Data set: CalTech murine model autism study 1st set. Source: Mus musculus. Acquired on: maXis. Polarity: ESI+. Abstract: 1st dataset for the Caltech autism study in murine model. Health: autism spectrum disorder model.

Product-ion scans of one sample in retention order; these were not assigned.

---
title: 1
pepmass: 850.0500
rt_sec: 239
msms:
  173.9883: 127
  180.0753: 122
  237.9421: 149
  248.8890: 99
  251.0647: 122
  320.8850: 104
  321.8516: 104
  321.9231: 122
  347.1118: 104
  390.9623: 145
  411.9421: 118
  445.0034: 99
  458.9843: 136
  528.7192: 154
  535.2737: 136
  563.9670: 307
  578.2507: 122
  605.8600: 95
  635.4166: 99
  651.9542: 145
  660.0873: 149
  689.4114: 136
  703.3831: 95
  717.3095: 99
  717.8918: 104
  723.3369: 95
  736.6810: 136
  736.9135: 158
  738.8228: 136
  807.9436: 217
  807.9970: 999
  808.9963: 316
  819.8594: 226
  840.3940: 108
  843.9045: 108
  850.0497: 601

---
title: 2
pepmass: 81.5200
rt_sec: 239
msms:
  79.0178: 999
  79.0564: 72
  79.1117: 54

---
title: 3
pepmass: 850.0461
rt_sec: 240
msms:
  143.1147: 60
  193.1133: 63
  212.0993: 66
  299.9155: 66
  307.9763: 98
  339.8756: 66
  409.2299: 95
  452.9234: 78
  457.3857: 66
  467.1067: 89
  581.9497: 107
  584.9306: 66
  587.6185: 115
  594.8086: 78
  602.9302: 92
  620.0184: 72
  627.1852: 81
  654.3091: 92
  671.8848: 86
  675.9854: 202
  682.5550: 72
  691.9755: 101
  693.0391: 63
  707.3856: 63
  709.3619: 81
  713.0991: 95
  716.9194: 63
  723.8984: 78
  734.3107: 69
  744.8678: 75
  785.2474: 78
  808.0009: 999
  809.0087: 138
  813.9114: 83
  832.7986: 66
  850.0396: 524

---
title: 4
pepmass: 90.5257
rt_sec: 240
msms:
  77.9771: 49
  77.9986: 312
  81.0105: 53
  87.0027: 999
  88.0049: 89
  88.0240: 44
  88.0599: 44

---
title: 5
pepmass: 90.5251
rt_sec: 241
msms:
  77.9973: 244
  79.0160: 154
  82.9955: 88
  87.0021: 999
  88.0230: 125

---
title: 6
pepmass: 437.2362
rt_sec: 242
msms:
  86.0940: 29
  102.0566: 39
  129.1024: 121
  139.1154: 36
  140.0720: 38
  166.0858: 39
  183.0906: 32
  188.9391: 32
  199.1821: 30
  201.0844: 45
  250.9832: 40
  258.1169: 32
  267.7917: 29
  282.1262: 33
  285.9401: 64
  286.0667: 48
  297.1113: 36
  298.8625: 38
  319.0608: 48
  323.1456: 49
  335.1615: 32
  351.9385: 30
  352.1581: 43
  355.0037: 33
  360.4132: 35
  364.1825: 42
  372.2031: 36
  379.0031: 33
  379.0731: 62
  383.0201: 40
  387.9507: 45
  392.9592: 40
  395.0254: 32
  431.6697: 49
  432.3992: 39
  437.2378: 999

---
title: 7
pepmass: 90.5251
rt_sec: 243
msms:
  78.0004: 346
  79.0170: 155
  87.0040: 999
  88.0217: 85

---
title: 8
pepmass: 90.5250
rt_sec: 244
msms:
  77.9974: 174
  79.0168: 113
  87.0034: 999
  88.0046: 40
  88.0215: 61

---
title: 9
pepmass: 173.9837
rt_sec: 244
msms:
  90.9014: 172
  91.9031: 119
  93.0681: 179
  131.9276: 335
  131.9810: 142
  132.9593: 157
  133.9298: 313
  133.9656: 201
  134.0330: 224
  139.0532: 261
  149.9395: 999
  150.0149: 216
  150.9680: 119
  154.0418: 239
  155.9740: 388
  156.9694: 194
  158.9229: 127
  162.0374: 209
  173.9816: 522

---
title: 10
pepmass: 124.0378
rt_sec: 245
msms:
  80.0460: 67
  94.9998: 41
  110.9382: 23
  113.9321: 23
  113.9623: 149
  122.1177: 44
  124.0382: 999

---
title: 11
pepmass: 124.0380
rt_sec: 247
msms:
  80.0481: 26
  93.1085: 40
  94.0139: 39
  99.9459: 79
  106.0184: 30
  113.9619: 257
  124.0385: 999

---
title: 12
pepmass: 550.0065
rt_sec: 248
msms:
  98.9748: 125
  113.9637: 138
  115.9589: 190
  120.0797: 134
  127.0554: 134
  129.1019: 134
  130.9955: 190
  133.9684: 320
  135.9691: 125
  140.9965: 138
  187.9400: 125
  217.1379: 160
  229.1526: 173
  230.1172: 121
  271.0509: 125
  314.1191: 125
  398.9933: 121
  408.6665: 156
  451.2565: 130
  452.8706: 164
  461.7122: 138
  467.8830: 138
  508.0701: 156
  515.3170: 138
  519.0013: 121
  523.3198: 169
  524.9490: 156
  526.5013: 307
  526.9900: 999
  527.4975: 380
  528.4968: 121
  531.2747: 138
  531.5029: 212
  540.9769: 138
  543.9751: 130
  548.2803: 147

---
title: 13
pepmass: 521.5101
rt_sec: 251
msms:
  104.0535: 163
  120.0849: 144
  187.1046: 159
  200.9369: 120
  242.1659: 144
  266.8723: 135
  288.1342: 115
  309.3490: 139
  319.1393: 120
  324.1193: 154
  341.9345: 120
  349.0623: 110
  349.9861: 135
  350.9867: 130
  355.0121: 110
  368.9778: 125
  392.9510: 154
  400.1491: 187
  422.9364: 115
  435.1356: 120
  446.1190: 125
  450.8311: 110
  453.9615: 139
  457.2086: 159
  479.1767: 125
  485.2738: 168
  489.9897: 197
  494.2580: 115
  498.4912: 999
  498.9877: 327
  499.5028: 115
  507.5006: 639
  507.9789: 154
  511.5154: 120
  514.4847: 115
  519.1517: 197

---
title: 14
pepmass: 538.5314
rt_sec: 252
msms:
  84.0766: 121
  86.0936: 84
  102.0533: 168
  104.0579: 87
  129.0963: 263
  199.0937: 92
  213.0791: 121
  224.8731: 84
  226.1151: 126
  229.9106: 84
  231.1453: 92
  242.1123: 100
  277.9739: 89
  293.1071: 97
  302.2113: 145
  332.1657: 97
  344.2319: 142
  345.0916: 92
  351.2009: 110
  387.1987: 87
  395.4806: 194
  413.9438: 134
  488.7863: 95
  493.9440: 150
  498.4961: 402
  507.4931: 444
  510.0045: 226
  513.4643: 95
  513.5308: 103
  516.5057: 95
  528.1621: 89
  534.2960: 124
  534.7811: 95
  535.2970: 108
  536.1812: 87
  538.5314: 999

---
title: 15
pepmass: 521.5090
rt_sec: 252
msms:
  117.9951: 105
  134.0412: 109
  160.9915: 102
  168.9758: 184
  171.0733: 85
  173.1238: 102
  185.0935: 160
  188.0374: 85
  237.9671: 99
  247.9310: 88
  271.9403: 88
  300.9234: 92
  331.1590: 129
  341.9370: 139
  345.2113: 102
  347.1367: 95
  383.1649: 92
  386.9845: 95
  395.4789: 153
  398.0475: 109
  417.9640: 95
  429.0854: 109
  430.0432: 116
  447.0576: 99
  452.4761: 143
  456.9373: 88
  465.1631: 99
  473.4955: 92
  473.9699: 95
  489.4602: 92
  498.4932: 999
  498.9908: 258
  499.4881: 88
  506.2126: 109
  507.4937: 228
  508.0027: 302

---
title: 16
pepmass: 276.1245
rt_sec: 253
msms:
  91.0512: 121
  116.9114: 139
  124.9885: 186
  127.9651: 163
  129.0780: 153
  141.0675: 125
  154.1141: 93
  154.1314: 163
  155.9744: 153
  156.9469: 112
  157.0208: 88
  159.0021: 116
  168.0974: 149
  172.1331: 93
  175.0302: 139
  187.0788: 88
  189.0346: 139
  191.9758: 205
  212.1109: 214
  213.0828: 144
  215.0217: 107
  216.0209: 149
  229.9899: 88
  230.0979: 98
  232.9901: 139
  233.0304: 116
  234.0744: 116
  239.0459: 209
  252.9497: 116
  256.0009: 130
  257.1283: 102
  258.1119: 116
  259.0944: 125
  263.0128: 102
  271.9975: 98
  276.1240: 999

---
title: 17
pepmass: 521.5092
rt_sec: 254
msms:
  104.0572: 136
  150.0233: 125
  175.9898: 100
  188.1154: 89
  192.9740: 136
  217.8826: 96
  225.0241: 100
  232.9559: 107
  243.9394: 89
  246.9130: 107
  288.1443: 111
  288.9221: 89
  295.9754: 96
  305.9926: 118
  315.9881: 93
  320.0000: 93
  377.9938: 89
  382.0713: 107
  392.9794: 107
  402.4921: 100
  403.0470: 114
  425.5164: 125
  442.4612: 118
  459.7657: 96
  487.0912: 93
  489.4825: 96
  498.4835: 999
  500.4886: 121
  500.5094: 121
  502.1887: 125
  507.4869: 310
  507.6146: 111
  507.8906: 89
  509.9970: 114
  511.0229: 96
  518.7365: 128

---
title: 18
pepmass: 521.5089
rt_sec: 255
msms:
  131.0002: 137
  134.0920: 137
  147.1136: 119
  214.1555: 128
  237.9647: 147
  254.8561: 119
  256.0903: 128
  275.8783: 147
  287.0293: 110
  291.1782: 115
  309.0551: 160
  327.9269: 124
  339.0761: 151
  339.9735: 119
  343.7528: 151
  344.7937: 110
  398.2527: 110
  400.0938: 147
  411.9338: 192
  415.5046: 128
  417.7998: 115
  433.7365: 170
  441.5086: 128
  447.9390: 160
  451.4762: 174
  451.9483: 110
  474.9723: 119
  489.9942: 321
  498.4912: 999
  498.9876: 115
  503.3074: 220
  503.3447: 165
  507.4970: 390
  510.0047: 266
  516.5004: 128
  518.4567: 124

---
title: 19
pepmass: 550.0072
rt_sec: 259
msms:
  104.0599: 126
  106.0463: 176
  115.9602: 214
  117.9597: 107
  120.0773: 135
  131.0859: 95
  141.1020: 101
  161.0005: 101
  184.1050: 148
  207.1129: 91
  226.1136: 123
  226.9268: 95
  254.9766: 158
  255.9743: 95
  277.9229: 120
  279.1380: 107
  314.9885: 98
  316.9129: 104
  321.1574: 95
  333.3891: 95
  387.1587: 110
  399.2224: 117
  414.9247: 101
  432.6642: 104
  466.2436: 113
  519.5099: 183
  526.5050: 91
  526.9894: 999
  527.4323: 110
  527.5126: 214
  531.5078: 630
  536.0076: 95
  538.4949: 129
  541.5333: 91
  547.4699: 110
  548.0467: 95

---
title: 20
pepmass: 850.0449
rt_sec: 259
msms:
  136.0629: 83
  185.0945: 113
  201.9608: 101
  230.1272: 132
  274.1325: 101
  311.1046: 113
  319.9455: 92
  340.9247: 80
  389.2242: 80
  405.3211: 101
  408.8327: 80
  439.2403: 116
  439.8213: 107
  452.7407: 95
  482.9643: 83
  512.7600: 83
  580.3243: 80
  588.9351: 80
  602.3176: 83
  629.7350: 98
  631.1647: 107
  660.7909: 95
  675.9730: 187
  681.4996: 89
  710.9666: 80
  721.0263: 95
  722.6295: 89
  726.8498: 120
  754.6804: 98
  807.7507: 86
  807.9993: 999
  808.9956: 276
  809.9285: 89
  838.0259: 104
  846.9781: 126
  850.0410: 472

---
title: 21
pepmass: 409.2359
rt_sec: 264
msms:
  87.0996: 118
  93.0453: 49
  103.0475: 52
  109.0729: 49
  120.0823: 59
  129.1032: 66
  130.0472: 82
  132.9893: 52
  135.0006: 59
  138.0630: 54
  167.1176: 82
  172.9673: 68
  197.1267: 78
  210.0977: 61
  217.1239: 47
  219.0083: 64
  225.1588: 71
  233.0718: 61
  233.1585: 80
  234.1286: 57
  253.1490: 68
  260.1187: 71
  272.0212: 61
  291.1284: 54
  309.1186: 52
  322.1479: 61
  338.1405: 47
  338.2079: 71
  351.1848: 90
  358.2155: 66
  358.9236: 52
  381.0110: 71
  404.0283: 47
  407.3027: 71
  409.2389: 999

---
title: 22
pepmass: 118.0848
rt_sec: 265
msms:
  91.0535: 57
  98.9744: 82
  106.0211: 43
  112.9519: 39
  115.0534: 50
  118.0851: 999

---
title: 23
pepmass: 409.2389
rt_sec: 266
msms:
  86.0961: 170
  118.0481: 142
  120.0829: 330
  129.1012: 454
  140.0031: 115
  170.9114: 96
  178.1282: 101
  191.9344: 110
  201.0899: 105
  207.0761: 110
  209.1104: 110
  216.1283: 220
  216.9706: 151
  217.1350: 270
  219.1643: 110
  246.1329: 128
  247.0011: 110
  247.0662: 101
  251.1519: 119
  272.9355: 110
  281.1569: 151
  293.3496: 96
  304.1712: 101
  308.9854: 128
  309.0989: 142
  317.1769: 165
  329.0760: 96
  349.1081: 115
  352.2605: 96
  358.2131: 257
  363.1865: 96
  367.1414: 96
  381.0719: 101
  406.9833: 105
  407.1811: 105
  409.2416: 999

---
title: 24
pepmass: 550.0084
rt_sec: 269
msms:
  84.0818: 161
  111.0686: 135
  115.9584: 321
  130.9959: 161
  133.9695: 161
  169.0972: 151
  237.9051: 151
  247.9338: 135
  251.1425: 176
  263.1349: 156
  268.1602: 151
  281.1713: 161
  322.0294: 186
  326.9438: 186
  327.0284: 191
  336.0880: 161
  351.0239: 141
  382.9066: 141
  429.9609: 176
  460.9829: 171
  495.8950: 171
  500.4895: 161
  509.7807: 186
  526.5134: 432
  526.8524: 156
  526.9899: 999
  527.4860: 522
  528.0071: 231
  528.5030: 161
  529.5061: 151
  530.4822: 146
  531.5041: 246
  534.3250: 166
  538.5021: 141
  543.7973: 251
  548.2536: 271

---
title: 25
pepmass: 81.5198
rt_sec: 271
msms:
  76.5113: 87
  79.0170: 999
  79.0720: 254

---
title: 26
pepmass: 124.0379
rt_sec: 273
msms:
  99.9467: 29
  109.0372: 34
  109.9432: 21
  111.0019: 29
  113.9625: 137
  124.0378: 999

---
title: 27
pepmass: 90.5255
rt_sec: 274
msms:
  77.9964: 177
  82.9954: 151
  87.0038: 999
  88.0023: 65
  88.0211: 156

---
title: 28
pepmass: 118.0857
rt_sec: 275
msms:
  115.0570: 83
  118.0863: 999

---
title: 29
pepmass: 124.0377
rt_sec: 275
msms:
  83.0597: 27
  113.9630: 137
  114.9639: 40
  117.9299: 27
  117.9565: 30
  122.0241: 62
  124.0385: 999

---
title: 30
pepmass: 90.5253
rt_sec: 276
msms:
  77.9029: 80
  77.9830: 90
  77.9986: 138
  78.0200: 64
  78.9973: 85
  82.9956: 64
  87.0037: 999
  87.0321: 72
  88.0060: 130
  88.0226: 210

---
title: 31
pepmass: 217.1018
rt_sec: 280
msms:
  98.9746: 168
  116.9946: 55
  121.0082: 117
  144.9468: 45
  149.9609: 69
  155.9714: 185
  158.0429: 93
  171.9684: 69
  173.0789: 55
  173.9839: 130
  174.0382: 72
  174.9824: 106
  175.9854: 69
  185.0766: 100
  204.0544: 103
  217.1052: 999

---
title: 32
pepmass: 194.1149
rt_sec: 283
msms:
  82.0732: 77
  89.0607: 165
  99.9860: 145
  108.9122: 41
  114.9934: 85
  131.0029: 60
  135.0439: 209
  136.9226: 88
  137.0278: 88
  140.0299: 80
  143.8819: 55
  145.0782: 69
  151.0974: 58
  151.9444: 82
  155.0396: 99
  158.0107: 69
  163.0244: 93
  167.0162: 38
  171.0131: 49
  171.9561: 55
  171.9889: 74
  175.0182: 88
  176.0250: 41
  187.9989: 49
  194.1161: 999

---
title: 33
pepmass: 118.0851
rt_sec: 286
msms:
  98.0171: 91
  118.0843: 999

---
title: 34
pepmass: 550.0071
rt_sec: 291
msms:
  100.9929: 106
  115.9594: 159
  167.0781: 124
  177.0517: 133
  201.1180: 177
  212.0480: 119
  247.9303: 110
  291.9481: 124
  336.0360: 124
  339.9398: 128
  367.0860: 146
  382.8109: 128
  391.9915: 115
  429.5123: 124
  433.9562: 190
  442.4828: 146
  447.0965: 128
  454.4121: 119
  467.9948: 115
  503.9420: 115
  519.0140: 128
  519.1481: 133
  519.5341: 128
  520.0244: 155
  525.9781: 230
  526.4997: 477
  526.8016: 119
  526.9973: 999
  528.0022: 155
  528.9839: 150
  531.5051: 358
  532.0093: 119
  535.8442: 133
  537.0056: 256
  540.9936: 141
  546.8175: 119

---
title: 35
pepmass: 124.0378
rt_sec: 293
msms:
  79.0527: 31
  80.0513: 35
  99.9505: 27
  109.0267: 33
  113.9631: 144
  124.0381: 999

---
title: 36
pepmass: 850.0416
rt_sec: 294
msms:
  232.9487: 124
  252.0996: 97
  272.0196: 143
  278.9875: 151
  281.1587: 89
  315.9286: 93
  340.8990: 120
  369.4546: 116
  386.9902: 108
  403.9478: 128
  498.9134: 116
  518.1553: 124
  528.0684: 101
  581.8345: 120
  616.1812: 108
  618.3741: 116
  636.2366: 116
  655.9579: 225
  661.9235: 97
  671.8122: 97
  675.9772: 105
  702.8880: 116
  737.1667: 112
  769.2915: 101
  780.8208: 93
  783.2811: 105
  789.9865: 97
  807.7311: 97
  807.9992: 999
  808.3217: 101
  808.9844: 341
  810.0189: 112
  820.9476: 101
  830.3066: 166
  847.3400: 97
  848.4489: 101

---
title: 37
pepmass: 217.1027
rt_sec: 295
msms:
  76.0199: 61
  98.9723: 99
  118.9496: 61
  131.9265: 99
  132.9588: 85
  133.9580: 51
  141.0899: 92
  152.9468: 55
  154.0838: 92
  154.9991: 99
  155.9721: 75
  157.0978: 109
  159.9175: 44
  169.0052: 112
  171.1025: 102
  174.9800: 82
  177.0095: 65
  193.9750: 82
  194.9802: 55
  204.0912: 123
  209.9740: 61
  217.1044: 999

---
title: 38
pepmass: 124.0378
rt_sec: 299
msms:
  78.0346: 66
  80.0486: 71
  113.9653: 50
  115.9430: 30
  124.0379: 999

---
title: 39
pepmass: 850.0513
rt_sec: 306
msms:
  129.1018: 87
  171.0799: 90
  187.1095: 66
  226.1560: 78
  245.9328: 117
  320.9136: 75
  359.1959: 66
  362.9094: 66
  364.9245: 93
  366.1653: 66
  404.6692: 96
  423.4160: 81
  425.2366: 78
  431.9348: 90
  436.1697: 66
  456.9466: 66
  543.1322: 66
  544.1588: 93
  564.9774: 105
  587.6328: 72
  597.9796: 69
  664.4418: 78
  664.8182: 69
  675.9913: 117
  686.3853: 84
  724.2228: 78
  750.3923: 78
  807.9239: 171
  807.9999: 999
  808.5941: 114
  808.9958: 123
  821.5234: 75
  845.5965: 102
  847.1135: 81
  848.4445: 69
  850.0496: 283

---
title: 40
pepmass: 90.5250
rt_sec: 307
msms:
  77.9836: 104
  77.9979: 210
  78.9985: 86
  79.0141: 92
  87.0030: 999
  88.0209: 81
